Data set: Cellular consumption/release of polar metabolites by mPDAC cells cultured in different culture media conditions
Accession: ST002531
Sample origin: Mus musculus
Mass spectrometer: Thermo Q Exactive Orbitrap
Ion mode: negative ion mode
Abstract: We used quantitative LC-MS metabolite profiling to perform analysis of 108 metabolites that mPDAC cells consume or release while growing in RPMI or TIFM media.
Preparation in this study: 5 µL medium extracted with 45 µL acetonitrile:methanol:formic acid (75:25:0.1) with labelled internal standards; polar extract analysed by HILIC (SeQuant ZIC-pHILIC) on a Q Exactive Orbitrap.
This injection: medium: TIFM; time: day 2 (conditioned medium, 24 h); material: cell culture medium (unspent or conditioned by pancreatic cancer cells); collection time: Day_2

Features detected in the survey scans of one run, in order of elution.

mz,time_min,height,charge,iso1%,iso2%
188.095,10.26,4.9e4,-,-,-
182.014,10.26,4.9e4,-,-,-
185.024,10.26,4.7e4,-,-,-
334.102,10.26,4.3e4,-,-,-
290.121,10.26,4.2e4,-,-,-
140.921,10.26,2.9e4,-,-,-
316.113,10.28,1.9e5,-,-,-
106.043,10.28,1.3e5,-,-,-
203.035,10.28,1.1e5,-,-,-
200.025,10.28,6.2e4,-,-,-
80.917,10.28,4.5e4,-,-,-
283.109,10.28,3.8e4,-,-,-
130.958,10.28,3.7e4,-,-,-
150.024,10.30,1.9e5,-,-,-
170.998,10.30,1.9e5,-,-,-
397.992,10.30,1.2e5,-,-,-
306.079,10.30,1.1e5,-,-,-
354.083,10.30,7.0e4,-,-,-
238.130,10.30,4.5e4,-,-,-
109.050,10.30,3.7e4,-,-,-
172.021,10.30,3.2e4,-,-,-
266.942,10.32,2.2e5,-,-,-
317.098,10.32,1.8e5,-,-,-
219.067,10.32,1.7e5,-,-,-
321.013,10.32,1.1e5,-,-,-
208.085,10.32,1.0e5,-,-,-
94.978,10.32,9.9e4,-,-,-
271.063,10.32,9.7e4,-,-,-
284.953,10.32,7.4e4,-,-,-
403.009,10.32,5.6e4,-,-,-
322.010,10.32,5.5e4,-,-,-
334.962,10.32,5.3e4,-,-,-
865.176,10.32,5.3e4,-,-,-
157.052,10.32,5.2e4,-,-,-
216.030,10.32,5.2e4,-,-,-
170.014,10.32,4.9e4,-,-,-
219.040,10.32,4.9e4,-,-,-
250.079,10.32,4.6e4,-,-,-
276.080,10.32,4.4e4,-,-,-
137.987,10.32,3.5e4,-,-,-
138.989,10.34,1.1e5,-,-,-
326.112,10.34,7.6e4,-,-,-
381.103,10.34,4.8e4,-,-,-
197.527,10.34,4.1e4,-,-,-
184.063,10.34,4.0e4,-,-,-
125.901,10.34,3.9e4,-,-,-
105.937,10.34,3.4e4,-,-,-
151.069,10.36,2.1e5,-,-,-
146.057,10.36,1.6e5,-,-,-
146.028,10.36,1.5e5,-,-,-
146.038,10.36,1.4e5,-,-,-
226.096,10.36,1.0e5,-,-,-
290.140,10.36,7.1e4,-,-,-
293.045,10.36,6.4e4,-,-,-
151.074,10.36,5.7e4,-,-,-
116.047,10.36,5.4e4,-,-,-
340.993,10.36,4.7e4,-,-,-
152.004,10.36,3.8e4,-,-,-
176.458,10.36,3.6e4,-,-,-
312.355,10.36,3.5e4,-,-,-
104.413,10.36,3.2e4,-,-,-
96.133,10.36,2.6e4,-,-,-
263.057,10.38,2.2e5,-,-,-
637.898,10.38,1.1e5,-,-,-
334.960,10.38,7.9e4,-,-,-
122.986,10.38,7.3e4,-,-,-
141.276,10.38,7.1e4,-,-,-
188.417,10.38,6.2e4,-,-,-
662.395,10.38,6.1e4,-,-,-
159.418,10.38,6.0e4,-,-,-
256.744,10.38,5.2e4,-,-,-
224.230,10.38,5.1e4,-,-,-
184.704,10.38,5.0e4,-,-,-
92.471,10.38,4.8e4,-,-,-
98.026,10.38,4.5e4,-,-,-
162.539,10.38,4.2e4,-,-,-
192.245,10.38,4.1e4,-,-,-
149.317,10.38,4.0e4,-,-,-
89.206,10.38,3.9e4,-,-,-
97.521,10.38,3.6e4,-,-,-
160.544,10.38,3.6e4,-,-,-
94.773,10.38,3.5e4,-,-,-
107.594,10.38,3.5e4,-,-,-
108.137,10.38,3.5e4,-,-,-
97.989,10.38,3.3e4,-,-,-
74.216,10.38,3.0e4,-,-,-
74.197,10.38,2.8e4,-,-,-
81.197,10.38,2.7e4,-,-,-
85.186,10.38,2.7e4,-,-,-
121.235,10.38,2.6e4,-,-,-
182.060,10.39,2.6e5,-,-,-
423.936,10.39,1.6e5,-,-,-
329.115,10.39,1.4e5,-,-,-
152.061,10.39,1.4e5,-,-,-
115.005,10.39,8.7e4,-,-,-
753.659,10.39,7.7e4,-,-,-
152.013,10.39,7.5e4,-,-,-
662.407,10.39,6.3e4,-,-,-
523.381,10.39,5.9e4,-,-,-
94.992,10.39,5.0e4,-,-,-
130.847,10.39,4.1e4,-,-,-
85.188,10.39,4.0e4,-,-,-
211.733,10.39,3.8e4,-,-,-
395.751,10.39,3.7e4,-,-,-
469.733,10.39,3.6e4,-,-,-
179.925,10.39,3.5e4,-,-,-
143.302,10.39,3.5e4,-,-,-
109.239,10.39,3.5e4,-,-,-
173.091,10.39,3.4e4,-,-,-
146.693,10.39,3.2e4,-,-,-
152.924,10.39,3.1e4,-,-,-
74.210,10.39,3.1e4,-,-,-
119.947,10.39,3.1e4,-,-,-
82.636,10.39,3.0e4,-,-,-
87.592,10.39,2.8e4,-,-,-
93.007,10.39,2.8e4,-,-,-
193.047,10.41,1.1e5,-,-,-
106.070,10.41,1.0e5,-,-,-
865.187,10.41,7.7e4,-,-,-
175.039,10.41,7.1e4,-,-,-
294.402,10.41,5.6e4,-,-,-
586.760,10.41,4.8e4,-,-,-
271.319,10.41,4.8e4,-,-,-
245.160,10.41,4.7e4,-,-,-
124.301,10.41,4.3e4,-,-,-
165.601,10.41,4.1e4,-,-,-
506.355,10.41,4.0e4,-,-,-
88.771,10.41,3.7e4,-,-,-
237.872,10.41,3.6e4,-,-,-
166.995,10.41,3.5e4,-,-,-
85.197,10.41,3.5e4,-,-,-
109.795,10.41,3.2e4,-,-,-
74.531,10.41,3.1e4,-,-,-
85.250,10.41,3.1e4,-,-,-
98.940,10.41,3.1e4,-,-,-
85.193,10.41,3.0e4,-,-,-
103.898,10.41,2.7e4,-,-,-
90.446,10.41,2.7e4,-,-,-
72.690,10.41,2.5e4,-,-,-
320.100,10.43,2.5e5,-,-,-
146.061,10.43,1.7e5,-,-,-
173.046,10.43,1.4e5,-,-,-
146.059,10.43,1.1e5,-,-,-
146.036,10.43,1.0e5,-,-,-
174.049,10.43,9.8e4,-,-,-
146.073,10.43,9.7e4,-,-,-
325.117,10.43,7.9e4,-,-,-
151.080,10.43,7.9e4,-,-,-
337.066,10.43,7.2e4,-,-,-
156.032,10.43,6.9e4,-,-,-
205.037,10.43,6.4e4,-,-,-
151.076,10.43,6.3e4,-,-,-
334.131,10.43,6.1e4,-,-,-
174.053,10.43,6.0e4,-,-,-
98.800,10.43,5.3e4,-,-,-
146.001,10.43,4.9e4,-,-,-
476.168,10.43,4.9e4,-,-,-
151.091,10.43,4.6e4,-,-,-
151.038,10.43,4.3e4,-,-,-
411.491,10.43,4.0e4,-,-,-
138.006,10.43,3.8e4,-,-,-
137.992,10.43,3.4e4,-,-,-
287.176,10.43,3.3e4,-,-,-
86.409,10.43,3.3e4,-,-,-
74.224,10.43,2.7e4,-,-,-
321.144,10.45,1.4e5,-,-,-
123.903,10.45,1.3e5,-,-,-
136.100,10.45,1.0e5,-,-,-
151.048,10.45,8.8e4,-,-,-
303.135,10.45,8.5e4,-,-,-
146.068,10.45,7.8e4,-,-,-
146.020,10.45,7.0e4,-,-,-
154.052,10.45,6.8e4,-,-,-
384.523,10.45,4.5e4,-,-,-
102.876,10.45,3.3e4,-,-,-
88.768,10.45,3.2e4,-,-,-
74.843,10.45,3.1e4,-,-,-
75.796,10.45,3.0e4,-,-,-
90.030,10.45,2.8e4,-,-,-
113.226,10.45,2.8e4,-,-,-
315.084,10.47,2.6e5,-,-,-
149.057,10.47,1.2e5,-,-,-
326.161,10.47,9.9e4,-,-,-
159.535,10.47,5.8e4,-,-,-
342.083,10.47,5.4e4,-,-,-
115.966,10.47,4.7e4,-,-,-
98.805,10.47,3.6e4,-,-,-
133.802,10.47,2.7e4,-,-,-
436.949,10.47,2.6e4,-,-,-
151.045,10.49,1.8e5,-,-,-
165.051,10.49,1.4e5,-,-,-
205.874,10.49,3.8e4,-,-,-
127.898,10.49,3.6e4,-,-,-
85.199,10.49,3.0e4,-,-,-
193.544,10.49,2.4e4,-,-,-
269.129,10.51,1.5e5,-,-,-
423.969,10.51,7.1e4,-,-,-
279.085,10.51,5.1e4,-,-,-
255.068,10.51,5.0e4,-,-,-
136.038,10.53,1.3e5,-,-,-
193.066,10.53,1.1e5,-,-,-
256.022,10.53,9.1e4,-,-,-
159.031,10.53,4.8e4,-,-,-
307.128,10.53,4.2e4,-,-,-
150.205,10.53,2.6e4,-,-,-
136.038,10.55,1.9e5,-,-,-
305.081,10.55,1.2e5,-,-,-
132.025,10.55,1.1e5,-,-,-
272.091,10.55,8.9e4,-,-,-
283.099,10.55,5.7e4,-,-,-
97.974,10.55,4.0e4,-,-,-
284.102,10.55,3.1e4,-,-,-
132.036,10.57,2.4e5,-,-,-
301.067,10.57,1.0e5,-,-,-
96.986,10.57,9.5e4,-,-,-
310.098,10.57,4.9e4,-,-,-
311.142,10.57,4.8e4,-,-,-
132.019,10.57,4.3e4,-,-,-
283.042,10.57,3.1e4,-,-,-
464.115,10.57,3.0e4,-,-,-
222.064,10.57,2.6e4,-,-,-
115.005,10.59,2.7e5,-,-,-
119.018,10.59,2.7e5,-,-,-
166.083,10.59,1.8e5,-,-,-
118.034,10.59,1.3e5,-,-,-
142.052,10.59,4.2e4,-,-,-
151.027,10.59,3.3e4,-,-,-
350.359,10.59,3.1e4,-,-,-
195.907,10.59,2.9e4,-,-,-
81.552,10.59,2.4e4,-,-,-
201.636,10.59,2.1e4,-,-,-
287.052,10.61,1.3e5,-,-,-
273.097,10.61,1.3e5,-,-,-
387.989,10.61,7.1e4,-,-,-
315.091,10.61,2.7e4,-,-,-
269.083,10.63,2.1e5,-,-,-
137.042,10.63,1.6e5,-,-,-
209.061,10.63,6.1e4,-,-,-
171.008,10.63,6.1e4,-,-,-
140.244,10.63,5.6e4,-,-,-
753.670,10.63,4.4e4,-,-,-
271.322,10.63,3.8e4,-,-,-
252.886,10.63,3.1e4,-,-,-
114.057,10.63,2.9e4,-,-,-
312.354,10.63,2.6e4,-,-,-
308.087,10.63,2.2e4,-,-,-
91.051,10.65,2.4e5,-,-,-
295.079,10.65,1.9e5,-,-,-
133.028,10.65,1.3e5,-,-,-
114.020,10.65,1.1e5,-,-,-
383.976,10.65,8.4e4,-,-,-
179.031,10.65,6.7e4,-,-,-
229.014,10.65,6.5e4,-,-,-
265.070,10.65,6.2e4,-,-,-
637.900,10.65,6.0e4,-,-,-
312.008,10.65,5.6e4,-,-,-
306.997,10.65,4.8e4,-,-,-
450.099,10.65,3.8e4,-,-,-
192.025,10.65,3.4e4,-,-,-
197.041,10.65,2.5e4,-,-,-
202.074,10.65,2.4e4,-,-,-
157.124,10.65,2.3e4,-,-,-
158.027,10.67,1.7e5,-,-,-
154.013,10.67,1.3e5,-,-,-
94.978,10.67,1.0e5,-,-,-
123.038,10.67,8.4e4,-,-,-
436.059,10.67,7.0e4,-,-,-
175.049,10.67,6.9e4,-,-,-
423.926,10.67,6.4e4,-,-,-
313.048,10.67,3.2e4,-,-,-
127.062,10.67,2.8e4,-,-,-
115.940,10.67,2.7e4,-,-,-
166.967,10.67,2.6e4,-,-,-
85.203,10.67,2.3e4,-,-,-
128.193,10.67,2.3e4,-,-,-
586.768,10.67,2.2e4,-,-,-
136.052,10.69,1.5e5,-,-,-
136.032,10.69,1.3e5,-,-,-
132.038,10.69,1.3e5,-,-,-
637.883,10.69,5.8e4,-,-,-
164.985,10.69,3.9e4,-,-,-
132.050,10.69,3.7e4,-,-,-
307.994,10.69,3.4e4,-,-,-
523.372,10.69,3.2e4,-,-,-
124.553,10.69,2.5e4,-,-,-
137.987,10.69,2.2e4,-,-,-
203.177,10.69,2.2e4,-,-,-
157.015,10.71,7.8e4,-,-,-
138.971,10.71,7.7e4,-,-,-
311.011,10.71,6.5e4,-,-,-
137.049,10.71,5.9e4,-,-,-
196.040,10.71,4.3e4,-,-,-
372.184,10.71,4.3e4,-,-,-
236.046,10.71,4.1e4,-,-,-
75.037,10.71,3.7e4,-,-,-
198.020,10.71,3.5e4,-,-,-
340.995,10.71,2.3e4,-,-,-
188.094,10.71,2.2e4,-,-,-
301.906,10.71,2.2e4,-,-,-
173.040,10.73,2.3e5,-,-,-
211.077,10.73,2.1e5,-,-,-
190.020,10.73,1.8e5,-,-,-
112.041,10.73,9.7e4,-,-,-
117.058,10.73,3.4e4,-,-,-
98.805,10.73,2.6e4,-,-,-
353.152,10.75,7.3e4,-,-,-
179.059,10.75,6.4e4,-,-,-
128.046,10.75,3.8e4,-,-,-
122.026,10.75,3.3e4,-,-,-
148.072,10.75,2.4e4,-,-,-
166.016,10.77,5.1e4,-,-,-
302.987,10.77,4.8e4,-,-,-
307.102,10.77,3.4e4,-,-,-
753.659,10.77,2.7e4,-,-,-
118.042,10.79,2.0e5,-,-,-
163.036,10.81,2.4e5,-,-,-
87.009,10.81,1.8e5,-,-,-
192.020,10.81,1.1e5,-,-,-
99.009,10.81,9.9e4,-,-,-
423.960,10.81,5.1e4,-,-,-
199.002,10.81,4.9e4,-,-,-
244.966,10.81,4.5e4,-,-,-
334.983,10.81,3.3e4,-,-,-
134.866,10.81,3.3e4,-,-,-
147.014,10.81,3.0e4,-,-,-
138.021,10.81,2.8e4,-,-,-
271.336,10.81,2.8e4,-,-,-
311.064,10.81,2.6e4,-,-,-
184.969,10.81,2.4e4,-,-,-
159.470,10.81,2.3e4,-,-,-
224.245,10.81,2.2e4,-,-,-
296.040,10.83,2.3e5,-,-,-
251.006,10.83,1.4e5,-,-,-
232.012,10.83,1.1e5,-,-,-
274.107,10.83,1.1e5,-,-,-
147.024,10.83,1.0e5,-,-,-
117.016,10.83,1.0e5,-,-,-
313.131,10.83,7.9e4,-,-,-
355.013,10.83,6.2e4,-,-,-
421.067,10.83,3.2e4,-,-,-
167.059,10.83,3.1e4,-,-,-
120.982,10.83,3.0e4,-,-,-
384.521,10.83,2.3e4,-,-,-
272.005,10.83,2.2e4,-,-,-
298.036,10.83,2.2e4,-,-,-
327.987,10.83,2.1e4,-,-,-
623.138,10.85,1.2e5,-,-,-
203.069,10.85,9.9e4,-,-,-
328.984,10.85,6.8e4,-,-,-
199.956,10.85,2.9e4,-,-,-
87.046,10.85,2.1e4,-,-,-
145.063,10.87,1.2e5,-,-,-
276.934,10.87,5.7e4,-,-,-
169.100,10.87,5.7e4,-,-,-
111.021,10.87,4.5e4,-,-,-
250.009,10.87,4.4e4,-,-,-
346.994,10.87,3.6e4,-,-,-
94.992,10.87,3.4e4,-,-,-
469.737,10.87,2.6e4,-,-,-
166.027,10.87,2.4e4,-,-,-
113.050,10.87,2.0e4,-,-,-
320.998,10.89,1.9e5,-,-,-
180.062,10.89,1.6e5,-,-,-
99.010,10.89,1.4e5,-,-,-
134.038,10.89,6.9e4,-,-,-
295.069,10.89,5.3e4,-,-,-
297.044,10.89,2.6e4,-,-,-
78.900,10.89,2.3e4,-,-,-
257.927,10.89,2.3e4,-,-,-
147.026,10.91,8.7e4,-,-,-
131.047,10.91,8.6e4,-,-,-
132.924,10.91,5.6e4,-,-,-
637.881,10.91,3.8e4,-,-,-
154.052,10.91,2.8e4,-,-,-
667.569,10.91,2.2e4,-,-,-
116.532,10.91,2.0e4,-,-,-
154.063,10.93,1.2e5,-,-,-
117.016,10.93,1.1e5,-,-,-
168.992,10.93,9.4e4,-,-,-
278.003,10.93,4.9e4,-,-,-
258.923,10.93,4.5e4,-,-,-
145.052,10.93,2.8e4,-,-,-
320.014,10.95,1.5e5,1,12,-
281.110,10.95,1.2e5,1,14,-
281.013,10.95,7.2e4,-,-,-
325.031,10.95,6.7e4,-,-,-
290.987,10.95,6.7e4,-,-,-
188.941,10.95,4.5e4,-,-,-
336.901,10.95,3.4e4,-,-,-
123.990,10.95,2.8e4,-,-,-
160.083,10.95,2.6e4,-,-,-
228.934,10.95,2.1e4,-,-,-
194.942,10.95,2.0e4,-,-,-
297.975,10.97,8.2e4,-,-,-
155.948,10.97,3.8e4,-,-,-
140.920,10.97,3.0e4,-,-,-
156.945,10.97,2.7e4,-,-,-
423.939,10.97,2.5e4,-,-,-
103.041,10.97,2.2e4,-,-,-
310.905,10.99,1.2e5,1,23,13
